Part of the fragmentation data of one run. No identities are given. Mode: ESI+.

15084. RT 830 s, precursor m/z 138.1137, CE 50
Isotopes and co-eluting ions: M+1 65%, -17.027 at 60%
  peak_mz intensity
   50.012        21
   74.079       100
  119.059        21
  121.087        45

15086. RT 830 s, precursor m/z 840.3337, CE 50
  peak_mz intensity
  104.054        11
  110.071       100
  120.081        24
  171.926        12
  806.135        13

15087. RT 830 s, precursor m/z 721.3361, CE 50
  peak_mz intensity
  410.286        93
  609.848       100

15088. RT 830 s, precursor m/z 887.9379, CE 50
  peak_mz intensity
  110.071       100
  129.102        56
  129.854        53
  164.796        52
  362.339        61
  794.141        67

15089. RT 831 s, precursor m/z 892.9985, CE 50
  peak_mz intensity
  654.361       100

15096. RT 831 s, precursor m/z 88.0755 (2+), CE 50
  peak_mz intensity
   43.018        22
   45.740         9
   47.419         8
   52.452        10
   54.449         8
   65.079         7
   70.065        52
   88.076       100
   94.203         8
  163.626         8

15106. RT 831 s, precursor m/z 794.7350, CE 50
  peak_mz intensity
   91.252       100
   94.286        92
  113.453        83
  147.035        87
  259.230        91
  381.553        88
  508.916        94

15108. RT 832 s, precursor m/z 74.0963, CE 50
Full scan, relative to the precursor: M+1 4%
  peak_mz intensity
   46.065        11
   74.096       100

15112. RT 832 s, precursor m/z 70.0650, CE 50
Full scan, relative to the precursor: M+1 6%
  peak_mz intensity
   47.959         4
   70.065       100

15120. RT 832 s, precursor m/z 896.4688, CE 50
  peak_mz intensity
  696.341        52
  896.473       100

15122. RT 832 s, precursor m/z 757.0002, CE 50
  peak_mz intensity
  452.569        89
  727.040       100

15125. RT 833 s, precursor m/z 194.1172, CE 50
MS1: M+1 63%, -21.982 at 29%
  peak_mz intensity
   58.065        35
  107.049        31
  135.044       100
  194.118        57

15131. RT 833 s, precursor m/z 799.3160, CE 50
  peak_mz intensity
  970.525        88
 2875.789       100
 4237.405        92

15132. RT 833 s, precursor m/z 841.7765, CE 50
  peak_mz intensity
  465.933        44
  467.189        66
  538.227        61
  553.311        53
  654.355        69
  655.364        55
  767.439       100
  792.434        54
  820.484        50

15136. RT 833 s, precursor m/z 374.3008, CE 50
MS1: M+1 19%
  peak_mz intensity
   59.169        96
   59.815        88
   61.590        90
   63.313        84
   72.533        99
   84.055       100
   89.921        80
  154.521        92

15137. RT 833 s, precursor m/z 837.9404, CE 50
  peak_mz intensity
  101.238        78
  102.332        74
  126.556        78
  178.776        80
  228.417       100
  360.911        98
  459.643        91
  621.632        81
  808.695        84

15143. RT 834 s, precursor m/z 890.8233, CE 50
  peak_mz intensity
  445.214        30
  467.190        42
  524.248        31
  553.315        35
  637.332        36
  654.359        87
  656.365        39
  742.745        39
  749.441        57
  767.445       100
  820.492        48
  858.465        34
  866.508        54
  867.503        30

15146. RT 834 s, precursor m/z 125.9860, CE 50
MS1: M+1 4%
  peak_mz intensity
   42.467        45
   53.232        39
   57.805        45
   58.225        45
   59.577        41
   74.298        42
   79.649        43
   84.960       100
  108.045        68

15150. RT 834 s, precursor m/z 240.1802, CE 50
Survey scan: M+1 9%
  peak_mz intensity
   70.074        99
   70.931        90
   81.968        95
   94.947       100

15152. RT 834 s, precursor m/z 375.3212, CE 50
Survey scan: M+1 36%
  peak_mz intensity
   68.751        73
   85.508        62
  101.734        64
  219.625        67
  228.422       100
  363.566        65

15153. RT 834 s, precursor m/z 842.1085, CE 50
  peak_mz intensity
  568.289        80
  767.437       100

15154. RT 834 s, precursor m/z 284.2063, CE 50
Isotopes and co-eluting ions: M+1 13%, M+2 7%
  peak_mz intensity
   60.091        95
   60.497       100
   79.573        89

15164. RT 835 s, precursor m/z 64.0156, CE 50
  peak_mz intensity
   40.917       100

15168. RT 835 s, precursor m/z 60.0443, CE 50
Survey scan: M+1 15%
  peak_mz intensity
   42.034         3
   42.975         1
   43.018        37
   43.934         1
   45.808         1
   60.044       100

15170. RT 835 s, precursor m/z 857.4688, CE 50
  peak_mz intensity
  110.071       100
  120.082        34
  129.102        46
  131.140        27
  203.877        37
  521.560        30

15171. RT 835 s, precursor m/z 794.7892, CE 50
  peak_mz intensity
   98.823        91
  110.072       100
  141.959        81
  179.907        85
  228.429        91
  232.685        83

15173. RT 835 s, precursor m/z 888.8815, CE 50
  peak_mz intensity
   98.865        45
  110.071       100
  139.110        46
  239.781        56
  383.789        52
  591.898        52

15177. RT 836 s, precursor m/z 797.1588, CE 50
  peak_mz intensity
  467.188        52
  553.310        52
  654.361       100
  767.441        62
  778.435        35

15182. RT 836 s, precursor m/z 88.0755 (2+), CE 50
  peak_mz intensity
   43.018        32
   45.525        10
   46.938        10
   47.749         9
   50.047        10
   70.065        60
   71.049        11
   88.076       100
  137.009        11
  149.360         9
  167.665        11

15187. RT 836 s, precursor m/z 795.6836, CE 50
  peak_mz intensity
  110.072        82
  113.063        79
  150.808        67
  470.088       100
  734.249        80

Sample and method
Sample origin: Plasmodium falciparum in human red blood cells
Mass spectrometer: Thermo Orbitrap Exploris 240
Material: red blood cells
Dose: 41 µM
Strain: PfD7-GFP
Health: infected
Time: 8 h
Sample: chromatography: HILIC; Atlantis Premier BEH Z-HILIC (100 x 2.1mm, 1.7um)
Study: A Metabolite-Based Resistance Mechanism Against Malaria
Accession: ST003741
